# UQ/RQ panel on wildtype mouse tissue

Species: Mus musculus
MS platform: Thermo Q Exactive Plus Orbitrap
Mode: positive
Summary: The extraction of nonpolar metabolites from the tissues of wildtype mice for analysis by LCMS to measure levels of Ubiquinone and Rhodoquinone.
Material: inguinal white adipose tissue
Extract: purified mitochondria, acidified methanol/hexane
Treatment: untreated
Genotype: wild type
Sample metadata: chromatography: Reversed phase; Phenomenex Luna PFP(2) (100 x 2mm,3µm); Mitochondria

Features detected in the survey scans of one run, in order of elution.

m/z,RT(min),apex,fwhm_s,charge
644.5,9.68,3.4e4,2,-
686.4,9.69,2.9e4,3,-
620.4,9.69,6.3e4,3,-
668.6,9.69,4.1e4,1,-
744.6,9.69,1.3e4,2,-
612.6,9.69,4.9e4,3,-
610.6,9.69,4.4e4,1,1
686.5,9.69,1.9e4,2,-
603.5,9.70,7.4e4,1,1
638.6,9.70,2.2e4,3,1
760.6,9.70,3.7e4,1,1
644.5,9.70,3.4e4,2,-
834.6,9.70,2.5e4,1,-
600.5,9.70,2.4e4,2,-
660.5,9.70,2.4e4,0,-
704.5,9.70,2.3e4,32,-
716.6,9.70,1.9e4,1,-
625.4,9.70,1.8e4,2,-
615.6,9.70,6.6e4,1,1
608.4,9.70,4.3e4,1,1
766.5,9.70,3.7e4,2,-
652.4,9.70,3.2e4,1,-
928.8,9.70,3.1e4,1,1
614.6,9.70,2.7e4,1,-
613.3,9.70,2.6e4,0,-
854.6,9.70,1.9e4,3,-
740.5,9.70,1.7e4,1,-
658.5,9.70,1.4e4,1,-
657.4,9.70,1.4e4,1,-
607.4,9.70,1.4e4,1,-
631.6,9.70,1.3e4,2,-
641.4,9.70,4.7e4,3,-
696.4,9.70,2.2e4,1,-
613.4,9.70,2.1e4,1,-
643.5,9.70,1.6e4,6,-
650.4,9.70,1.5e4,1,-
651.4,9.70,1.5e4,1,-
954.8,9.71,3.7e4,1,1
900.7,9.71,3.2e4,1,1
808.6,9.71,2.5e4,1,-
687.4,9.71,1.5e4,1,-
758.6,9.71,3.5e4,1,-
648.7,9.71,2.5e4,1,-
606.8,9.71,2.0e4,1,1
926.7,9.71,2.0e4,1,1
615.6,9.71,2.0e4,1,-
603.6,9.71,5.3e4,1,-
612.6,9.71,3.2e4,2,-
613.7,9.71,2.5e4,1,-
807.6,9.71,2.3e4,2,-
778.6,9.71,1.9e4,6,1
794.6,9.71,1.8e4,5,-
937.7,9.71,1.7e4,1,-
601.5,9.71,1.6e4,1,-
677.7,9.71,1.5e4,1,-
685.4,9.71,4.2e4,3,1
782.6,9.71,3.2e4,1,1
955.7,9.71,2.8e4,1,-
902.7,9.71,2.2e4,1,-
820.6,9.71,2.1e4,3,-
652.7,9.71,1.6e4,2,1
609.7,9.71,1.6e4,3,-
776.6,9.72,3.0e4,6,1
649.6,9.72,2.8e4,1,1
614.6,9.72,2.6e4,2,1
873.7,9.72,2.2e4,1,-
798.6,9.72,1.9e4,1,-
628.0,9.72,1.5e4,1,-
864.6,9.72,1.4e4,2,-
929.8,9.72,3.8e4,1,1
679.7,9.72,3.5e4,1,-
613.7,9.72,3.5e4,1,-
811.6,9.72,3.4e4,7,1
647.7,9.72,3.4e4,2,-
636.8,9.72,2.6e4,1,1
658.7,9.72,2.5e4,1,1
606.8,9.72,2.2e4,1,-
819.6,9.72,1.9e4,3,-
653.7,9.72,1.8e4,3,-
901.5,9.72,1.7e4,3,-
795.6,9.72,1.6e4,3,-
859.6,9.72,1.6e4,3,-
669.7,9.72,1.6e4,2,-
801.6,9.72,1.5e4,2,-
637.7,9.72,1.5e4,1,-
931.5,9.72,1.4e4,2,-
878.6,9.72,1.4e4,1,-
608.7,9.72,1.4e4,1,-
632.8,9.72,6.0e4,1,1
621.7,9.72,4.9e4,2,-
954.8,9.72,4.8e4,1,-
631.8,9.72,4.7e4,1,-
788.6,9.72,4.5e4,7,-
641.4,9.72,4.1e4,0,-
893.7,9.72,3.6e4,1,1
678.6,9.72,3.4e4,1,-
680.7,9.72,3.2e4,2,1
689.7,9.72,3.2e4,2,-
676.7,9.72,3.0e4,2,-
690.7,9.72,2.6e4,2,1
614.7,9.72,2.5e4,1,1
677.7,9.72,2.5e4,1,-
716.7,9.72,2.3e4,1,-
630.8,9.72,2.2e4,2,-
785.6,9.72,2.2e4,7,-
662.7,9.72,2.1e4,2,-
682.7,9.72,2.1e4,2,1
821.6,9.72,2.0e4,3,-
610.7,9.72,1.9e4,2,-
717.7,9.72,1.9e4,2,-
814.6,9.72,1.8e4,3,-
652.6,9.72,1.8e4,1,1
763.6,9.72,1.8e4,7,-
715.7,9.72,1.8e4,1,-
646.6,9.72,1.7e4,2,-
667.7,9.72,1.7e4,2,-
698.7,9.72,1.7e4,2,-
651.7,9.72,1.6e4,2,-
743.6,9.72,1.6e4,1,-
840.6,9.72,1.6e4,7,-
718.7,9.72,1.5e4,1,-
687.6,9.72,1.5e4,2,-
727.7,9.72,1.5e4,2,-
617.7,9.72,1.4e4,1,-
749.7,9.72,1.4e4,2,-
890.6,9.72,1.4e4,1,-
605.7,9.72,1.4e4,2,-
714.7,9.72,1.4e4,3,-
731.7,9.72,1.3e4,2,-
761.6,9.72,7.3e4,3,-
623.7,9.72,4.2e4,2,-
611.7,9.72,3.2e4,2,-
681.7,9.72,2.9e4,2,-
697.7,9.72,2.8e4,2,1
658.8,9.72,2.5e4,1,-
707.7,9.72,2.2e4,3,-
675.7,9.72,2.1e4,2,-
692.7,9.72,2.1e4,2,-
699.8,9.72,2.0e4,2,-
861.6,9.72,1.9e4,1,-
706.7,9.72,1.9e4,3,-
827.6,9.72,1.9e4,2,-
897.7,9.72,1.9e4,1,-
803.6,9.72,1.8e4,2,1
670.6,9.72,1.8e4,2,1
828.6,9.72,1.7e4,3,-
829.6,9.72,1.6e4,3,-
693.7,9.72,1.5e4,2,-
618.8,9.72,1.5e4,2,-
695.7,9.72,1.5e4,2,-
824.6,9.72,1.5e4,2,-
640.7,9.72,1.4e4,1,1
906.6,9.72,1.4e4,2,-
656.7,9.72,1.4e4,1,-
952.6,9.72,1.4e4,3,-
668.7,9.72,1.4e4,1,-
673.7,9.72,1.4e4,2,-
942.6,9.72,1.4e4,1,-
852.6,9.72,1.3e4,2,-
622.7,9.73,4.7e4,2,-
624.7,9.73,2.9e4,2,-
782.6,9.73,2.9e4,1,-
649.7,9.73,2.7e4,1,1
625.7,9.73,2.7e4,2,1
691.7,9.73,2.5e4,2,1
626.7,9.73,2.4e4,2,-
700.8,9.73,2.4e4,2,1
787.6,9.73,2.4e4,3,-
873.7,9.73,2.3e4,1,-
635.8,9.73,2.2e4,2,-
764.6,9.73,2.1e4,1,1
818.6,9.73,2.0e4,6,-
817.6,9.73,1.8e4,2,-
948.6,9.73,1.8e4,2,1
856.6,9.73,1.8e4,2,-
753.6,9.73,1.7e4,7,-
615.7,9.73,1.7e4,1,-
709.7,9.73,1.6e4,3,-
705.7,9.73,1.6e4,2,-
903.6,9.73,1.5e4,4,1
603.8,9.73,1.5e4,2,-
905.6,9.73,1.5e4,2,-
855.6,9.73,1.4e4,3,-
770.7,9.73,1.4e4,2,-
940.6,9.73,1.4e4,2,-
895.7,9.73,3.3e4,1,-
620.6,9.73,2.7e4,1,-
688.7,9.73,2.4e4,2,-
620.8,9.73,2.3e4,2,-
869.7,9.73,2.2e4,1,-
657.7,9.73,2.1e4,2,-
891.7,9.73,2.1e4,2,-
658.0,9.73,2.1e4,1,-
663.7,9.73,2.0e4,1,1
780.6,9.73,2.0e4,4,-
861.6,9.73,1.9e4,1,-
845.6,9.73,1.8e4,3,-
604.8,9.73,1.7e4,2,-
831.6,9.73,1.7e4,3,-
758.7,9.73,1.7e4,2,-
